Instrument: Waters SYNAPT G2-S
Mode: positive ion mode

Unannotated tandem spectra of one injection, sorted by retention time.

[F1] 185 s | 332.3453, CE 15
91.0507 17
240.2752 41
241.2775 9
242.2781 1
332.3457 100

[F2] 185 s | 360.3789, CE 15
65.0322 1
91.0506 13
91.0559 4
104.0606 2
268.0720 2
268.3095 47
269.3156 7
270.3201 2
277.2852 1
360.3786 100

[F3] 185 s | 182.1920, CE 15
83.0793 4
95.0570 8
101.1119 12
101.1163 5
138.0638 7
138.1088 12
142.0804 12
142.1026 6
153.1124 6
164.1428 7
167.0510 12
182.1936 100

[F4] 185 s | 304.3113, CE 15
91.0505 37
92.0522 3
147.0524 4
165.0708 3
190.9986 2
212.2410 44
213.2437 14
214.2494 2
248.9948 4
250.9717 2
267.0026 2
277.8100 2
291.2484 2
304.3114 100

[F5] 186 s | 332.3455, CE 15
91.0503 18
92.0532 1
240.2744 41
241.2780 5
242.2828 1
332.3454 100

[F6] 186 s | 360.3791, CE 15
58.0589 4
91.0508 23
268.3078 35
268.3136 13
268.8268 2
269.3120 10
284.9342 2
286.9554 1
308.7577 1
309.7786 2
311.7085 3
314.0937 1
327.9824 2
360.3788 100

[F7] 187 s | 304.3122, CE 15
91.0509 39
139.9133 3
178.9632 2
194.0616 4
203.0737 3
212.2410 66
213.2463 3
262.2233 3
266.9983 3
267.0044 3
285.1219 8
289.2315 4
290.2194 3
304.3106 100

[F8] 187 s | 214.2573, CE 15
175.1014 9
214.2577 100

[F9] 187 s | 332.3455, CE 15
91.0505 21
240.2744 49
241.2790 8
332.3446 100

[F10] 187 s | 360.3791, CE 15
91.0501 16
93.0568 2
138.0913 1
186.9529 2
239.0992 1
266.7010 1
268.3092 41
269.3091 8
292.8289 1
360.3788 100

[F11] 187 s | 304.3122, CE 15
58.0600 9
91.0499 24
114.1223 3
118.0637 2
119.0823 2
164.0810 4
189.9836 4
212.2406 64
213.2426 3
215.0731 2
248.9925 5
290.1635 3
290.1850 7
304.3096 100

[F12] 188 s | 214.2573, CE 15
117.0660 6
120.0775 10
132.9716 5
148.0851 5
157.8879 4
175.1146 4
201.0523 6
203.1351 14
214.2577 100

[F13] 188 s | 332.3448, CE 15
91.0507 16
240.2746 35
241.2781 6
332.3452 100

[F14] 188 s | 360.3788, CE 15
91.0497 17
92.0519 2
268.3080 41
268.8089 1
269.3111 10
278.7561 1
347.8286 1
360.3790 100

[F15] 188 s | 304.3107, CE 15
58.0588 3
65.0346 4
91.0503 75
130.0503 3
161.1343 3
175.1113 5
212.2411 59
213.2430 4
214.2464 9
238.1504 5
290.1659 6
290.2356 3
291.1544 9
304.3102 100

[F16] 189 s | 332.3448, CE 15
91.0507 14
240.2749 41
241.2781 9
332.3455 100

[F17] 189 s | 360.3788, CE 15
91.0510 16
92.0536 2
119.0847 1
170.0184 2
268.3098 48
269.0147 1
269.3116 6
269.3171 3
270.3162 2
278.0547 2
327.9683 1
360.3802 100

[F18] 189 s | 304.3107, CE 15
58.0606 2
65.0348 4
91.0511 27
92.0536 4
105.0686 2
178.9632 2
212.2415 57
213.2406 3
213.2449 9
222.9450 2
244.1276 3
267.0173 3
277.1284 3
304.3120 100

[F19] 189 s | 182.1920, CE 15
83.0820 20
100.1094 11
182.1915 100

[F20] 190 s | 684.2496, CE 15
147.0650 16
207.0347 18
221.0891 30
281.0630 12
341.0328 100
342.0335 20
343.0324 18
355.0875 35
356.0835 14
429.1100 28
430.1102 16
431.1109 10
684.2411 11
684.2555 10

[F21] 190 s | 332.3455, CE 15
91.0504 20
92.0548 2
240.2746 48
241.2742 3
241.2792 8
332.3454 100

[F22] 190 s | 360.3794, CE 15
91.0504 10
214.9403 2
256.0800 1
261.8945 2
268.2290 1
268.3082 56
269.3089 3
269.3171 4
271.0297 2
277.0927 2
282.1365 1
308.8210 1
345.3043 1
360.3786 100

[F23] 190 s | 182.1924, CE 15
83.0817 7
96.0621 10
101.9452 6
110.0663 10
125.1069 24
156.9698 20
182.1912 100

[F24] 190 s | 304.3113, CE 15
91.0510 31
124.9385 13
130.0653 3
134.0782 3
202.0841 2
212.2402 23
212.2445 8
212.2515 4
213.2459 2
218.1238 2
237.7661 2
258.0794 2
269.8150 2
304.3123 100

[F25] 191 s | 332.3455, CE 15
91.0503 18
92.0549 1
240.2747 56
241.2783 9
332.3452 100

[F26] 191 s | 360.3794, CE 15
91.0508 17
103.9554 1
158.0584 1
243.1142 1
268.3080 52
268.9989 2
269.3097 6
269.3184 2
340.0443 1
360.3789 100

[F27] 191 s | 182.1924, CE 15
100.1099 23
101.1110 6
101.9464 7
115.0497 9
137.1096 14
138.0160 6
138.1127 14
155.1159 6
182.1916 100

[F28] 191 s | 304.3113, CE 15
58.0601 2
66.0373 5
91.0516 27
141.0713 3
164.1073 4
167.1301 2
195.1412 2
210.2373 3
212.2410 71
248.9941 5
253.2070 4
267.0050 4
290.1709 3
304.3124 100

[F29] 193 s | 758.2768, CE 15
73.0424 20
147.0647 21
207.0374 21
221.0895 24
281.0598 100
282.0606 25
326.9780 14
341.0323 46
342.0332 17
355.0856 14
357.0808 13
415.0571 19
503.1379 30
758.2722 20

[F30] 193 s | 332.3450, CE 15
58.0615 1
91.0506 19
92.0552 1
240.2745 48
241.2778 8
332.3445 100

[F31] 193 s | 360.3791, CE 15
59.0627 2
91.0498 11
92.0524 2
221.1088 1
240.1126 1
243.8978 1
256.3035 1
268.3009 11
268.3075 37
269.3109 9
273.1034 1
276.1213 2
327.2959 1
360.3786 100

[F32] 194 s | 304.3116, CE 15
91.0505 56
92.0531 3
206.0211 5
212.2425 55
212.2470 16
213.0373 5
213.2409 15
213.2451 7
218.0864 5
232.7711 4
248.9959 3
285.9895 5
291.1170 4
304.3112 100

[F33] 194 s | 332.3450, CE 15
65.0330 1
91.0506 20
92.0536 2
240.2745 39
241.2773 10
332.3449 100

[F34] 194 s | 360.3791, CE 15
91.0506 5
118.0405 1
156.1738 1
195.0930 2
268.1931 2
268.3080 50
269.3123 9
273.7046 1
327.9828 2
357.2907 1
360.3786 100

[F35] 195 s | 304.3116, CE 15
65.0329 3
91.0495 49
178.9660 2
192.1056 3
193.1022 2
212.2408 52
213.2433 5
213.2484 8
215.0909 2
248.2449 2
249.9926 3
250.9761 3
290.2339 4
304.3100 100

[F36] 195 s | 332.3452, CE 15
91.0502 17
92.0540 2
119.0845 1
240.2742 44
241.2745 2
241.2797 4
242.2829 1
332.3451 100

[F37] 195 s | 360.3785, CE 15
68.0441 2
91.0507 15
119.0808 1
196.0795 2
216.0800 2
268.3083 43
268.9938 1
269.3044 2
269.3148 4
269.9392 2
287.1004 2
328.9748 1
357.7577 1
360.3781 100

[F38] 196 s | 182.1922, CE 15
83.0809 41
84.0845 15
100.0858 8
100.1077 32
101.1122 21
109.0488 12
155.1217 30
166.1002 41
182.1927 100

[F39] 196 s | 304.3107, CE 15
58.0601 10
91.0496 45
91.0533 21
92.0541 8
136.0861 5
157.0477 11
173.1339 5
177.1983 5
179.9321 4
212.2410 50
213.2427 35
223.1047 5
257.2289 8
304.3102 100

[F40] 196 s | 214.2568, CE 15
111.9203 13
201.0966 6
203.1487 10
214.2550 100

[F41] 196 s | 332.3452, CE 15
91.0502 20
92.0527 2
240.2743 51
241.2781 8
242.2825 1
332.3452 100

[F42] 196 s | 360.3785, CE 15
91.0504 22
92.0555 2
102.0900 2
183.0653 2
211.1503 2
233.1329 2
253.9261 1
268.3079 38
269.3086 10
269.3175 2
279.1446 1
303.8917 2
318.2925 1
360.3790 100

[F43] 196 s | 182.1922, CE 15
81.0545 17
97.9531 5
100.1061 9
100.1089 28
124.1267 5
143.9151 7
182.1920 100

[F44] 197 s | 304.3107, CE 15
58.0601 2
91.0506 29
140.0636 2
145.0465 3
162.9359 3
164.1397 3
212.2412 47
213.1534 2
213.2429 2
217.0725 3
257.2318 2
267.0051 2
267.0119 2
304.3099 100

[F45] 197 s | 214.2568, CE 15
102.0856 6
103.1410 16
172.1112 4
182.8341 5
202.1223 8
214.2563 100

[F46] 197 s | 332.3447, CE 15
91.0503 18
92.0537 1
240.2745 48
241.2767 11
332.3456 100

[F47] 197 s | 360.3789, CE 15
91.0501 13
119.0816 2
199.1323 1
224.0862 1
256.9933 1
263.1550 1
268.3073 46
269.3079 4
269.3151 5
307.0239 2
312.9683 2
360.3785 100

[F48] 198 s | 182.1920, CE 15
83.0833 29
96.0544 40
99.9591 30
100.1082 14
102.0619 37
128.0587 14
140.0476 34
162.1936 32
182.1925 100

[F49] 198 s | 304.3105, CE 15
70.0676 2
91.0506 37
92.0543 2
160.9564 3
205.9156 3
212.2405 46
213.2420 2
225.0291 6
247.1219 1
248.9958 4
264.1807 2
265.0281 2
299.0750 1
304.3113 100

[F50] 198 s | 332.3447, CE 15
91.0504 15
92.0537 3
240.2744 48
241.2789 9
332.3452 100

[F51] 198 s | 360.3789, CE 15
91.0477 1
91.0514 7
92.0552 2
192.1025 1
268.3077 59
269.3143 7
318.2602 2
360.3788 100

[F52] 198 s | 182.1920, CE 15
55.0493 6
68.0446 32
77.0352 7
83.0826 43
100.1093 15
100.1140 4
101.1140 17
104.0465 18
110.0597 14
129.0716 14
141.0990 9
182.1920 100

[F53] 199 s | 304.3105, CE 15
91.0507 37
92.0539 5
178.9645 5
188.1203 2
189.8826 2
212.2423 27
213.2428 3
213.2495 3
215.1333 2
243.2147 2
266.0276 3
267.0038 3
287.2191 4
304.3106 100

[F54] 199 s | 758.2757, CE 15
147.0641 17
207.0365 28
221.0895 17
281.0587 100
282.0600 11
282.0664 9
283.0606 15
341.0306 35
342.0323 11
355.0812 13
415.0558 16
504.1373 10
505.1353 9
758.2741 33

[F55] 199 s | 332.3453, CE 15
91.0505 20
92.0539 2
240.2745 46
241.2779 8
332.3451 100

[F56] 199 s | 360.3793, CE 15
91.0500 13
97.8829 2
136.1115 1
166.9082 1
241.0868 1
250.0713 1
258.7978 1
259.1162 1
268.3083 36
268.8302 1
269.3133 7
360.3784 100

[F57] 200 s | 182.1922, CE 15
100.1085 17
111.9369 7
153.1158 40
182.1893 52
182.1928 100

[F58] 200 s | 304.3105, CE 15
58.0598 5
65.0347 4
91.0506 35
109.1007 5
174.1024 3
175.2166 4
188.1075 3
212.2419 75
213.2453 16
234.0995 4
265.0270 3
285.2434 4
291.1654 3
304.3124 100

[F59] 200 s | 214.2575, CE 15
69.0305 12
89.9383 33
124.9574 9
126.8356 9
214.2580 100

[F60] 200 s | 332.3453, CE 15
91.0502 21
92.0541 2
240.2748 50
241.2770 9
332.3450 100

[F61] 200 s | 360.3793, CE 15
91.0496 14
92.0547 1
204.0202 2
216.1183 1
234.9620 1
267.0377 1
268.3082 43
269.3120 13
360.3780 100

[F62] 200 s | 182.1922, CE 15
83.0801 31
83.0853 8
100.1095 20
110.0678 9
125.1031 16
151.0558 25
155.0645 26
167.1338 8
182.1913 100

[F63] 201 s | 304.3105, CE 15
80.0453 7
91.0493 35
109.9655 4
128.0587 4
150.1016 4
160.0876 4
176.1104 3
207.0012 5
212.2422 94
213.2449 9
219.9594 6
222.9390 5
250.9726 3
304.3111 100

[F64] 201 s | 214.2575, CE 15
137.1057 15
171.0808 13
202.2404 29
214.2561 100

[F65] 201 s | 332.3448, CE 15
91.0505 17
92.0548 2
240.2745 43
241.2771 8
312.7085 1
332.3448 100

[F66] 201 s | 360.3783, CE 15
91.0496 17
117.0670 3
268.3070 60
269.3068 3
269.3180 10
270.3194 3
290.1344 3
326.0041 1
360.3791 100

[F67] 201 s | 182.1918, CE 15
83.0809 7
91.0484 7
98.0325 16
138.0641 6
153.1135 16
164.1060 15
165.1011 18
167.1187 23
182.1915 100

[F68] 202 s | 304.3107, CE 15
58.0587 4
91.0515 17
93.0608 3
97.9110 2
175.1158 4
175.1250 4
195.1502 2
212.2422 45
213.2458 9
215.1365 2
230.2541 2
248.9894 2
268.1783 2
304.3111 100

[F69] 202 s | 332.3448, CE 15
91.0503 23
92.0542 3
240.2750 38
241.2788 11
332.3452 100

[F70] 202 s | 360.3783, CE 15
91.0503 20
191.1394 2
226.2538 1
235.2874 1
268.3080 44
269.1850 1
269.3078 5
269.3135 3
270.3130 1
270.3179 3
329.3990 2
360.3781 100

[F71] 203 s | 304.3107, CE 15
58.0601 6
91.0500 24
92.0556 6
110.0669 6
176.8741 2
178.9643 2
180.1228 2
212.2408 30
213.2428 2
245.0227 2
250.9708 2
255.9061 3
265.1765 2
304.3108 100

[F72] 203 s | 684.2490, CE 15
147.0645 30
207.0391 35
221.0885 60
267.0072 27
281.0603 45
341.0240 32
341.0335 100
342.0323 43
343.0322 35
401.0067 26
429.1107 67
431.1090 22
432.1085 20
684.2481 50

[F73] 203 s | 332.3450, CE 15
91.0502 16
92.0537 1
240.2744 45
241.2785 10
332.3451 100

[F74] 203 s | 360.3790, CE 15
91.0505 13
92.0531 2
93.8807 1
115.1212 1
262.0640 1
268.2714 1
268.3087 44
269.3115 13
270.8476 3
271.1712 2
334.0689 3
340.9312 1
348.3945 3
360.3788 100

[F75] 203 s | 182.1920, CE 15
55.0484 6
69.9450 4
83.0806 6
84.0832 6
95.0563 12
97.0612 6
100.9541 4
127.0505 5
137.1030 7
182.1923 100

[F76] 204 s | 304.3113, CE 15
58.0593 3
91.0507 29
92.0535 2
139.0985 3
174.8550 6
180.1479 6
204.0141 4
209.0724 2
211.1477 3
212.2421 44
213.2439 14
222.9429 9
250.9744 4
304.3105 100

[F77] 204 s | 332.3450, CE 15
91.0506 18
92.0535 3
240.2740 48
241.2781 10
332.3448 100

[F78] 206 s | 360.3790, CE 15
91.0381 2
91.0497 13
92.0537 2
94.9287 1
195.0953 2
226.9779 2
233.0717 2
268.3047 24
268.3101 30
269.3073 3
269.3150 5
272.9797 2
283.2756 2
360.3785 100

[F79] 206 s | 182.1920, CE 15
100.1099 9
109.0708 20
140.0779 15
154.0613 6
182.1926 100

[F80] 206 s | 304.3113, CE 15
91.0488 12
91.0535 6
92.0543 3
152.0979 6
156.1765 4
174.1277 5
212.2361 15
212.2413 53
213.2428 4
213.2504 5
218.8241 3
248.9920 4
265.0290 3
304.3102 100

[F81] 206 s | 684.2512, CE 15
147.0638 45
207.0339 17
221.0892 52
267.0084 22
281.0608 35
341.0326 100
342.0312 17
343.0266 17
355.0862 69
356.0833 20
429.1093 60
430.1112 23
431.1087 19
684.2469 70

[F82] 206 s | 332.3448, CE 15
91.0503 20
92.0539 1
224.0629 1
240.2739 48
241.2783 7
332.3443 100

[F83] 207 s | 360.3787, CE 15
58.0579 1
70.0893 1
91.0504 12
135.9764 1
206.1561 1
220.1361 1
268.3074 38
268.3153 10
269.3109 6
275.2182 3
298.2968 2
317.1264 1
319.1704 1
360.3793 100

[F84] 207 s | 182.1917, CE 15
83.0831 11
98.9427 7
100.1077 16
102.8921 6
124.0753 5
137.1053 5
155.1021 7
169.1048 9
182.1927 100

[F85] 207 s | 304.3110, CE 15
57.0645 4
58.0601 9
91.0515 24
123.0910 6
135.0434 4
174.1064 5
175.0171 6
212.2410 59
213.2447 18
249.9932 4
273.8456 4
279.8322 4
289.2699 4
304.3109 100

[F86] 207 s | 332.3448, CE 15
91.0506 18
92.0545 1
240.2750 53
241.2698 1
241.2778 5
241.2829 2
332.3448 100

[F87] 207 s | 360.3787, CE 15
91.0509 20
92.0546 2
119.0833 1
124.0714 3
195.0956 3
232.0141 1
239.8838 1
268.3089 47
269.3100 11
310.2645 2
342.0347 1
360.3784 100

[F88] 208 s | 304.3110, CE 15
91.0495 29
137.1078 3
148.1104 2
211.7796 2
212.2412 68
213.2412 2
213.2493 4
214.2461 4
224.1165 2
230.2529 2
246.1094 2
250.9735 3
266.0244 3
304.3109 100

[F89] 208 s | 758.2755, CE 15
147.0661 29
221.0886 49
267.0080 30
281.0587 100
281.0643 81
282.0565 35
282.0648 32
283.0579 36
341.0312 80
355.0853 39
415.0595 35
429.1079 44
503.1350 35
758.2648 33

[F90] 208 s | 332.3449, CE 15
58.0601 1
91.0505 20
92.0554 2
240.2743 39
241.2783 7
242.2814 1
332.3452 100

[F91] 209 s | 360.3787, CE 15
91.0503 9
216.0925 1
232.8102 1
259.7078 3
268.3079 24
268.9739 2
269.0513 1
269.3119 4
269.3168 2
269.8058 1
326.9798 1
327.9846 2
338.7393 1
360.3788 100
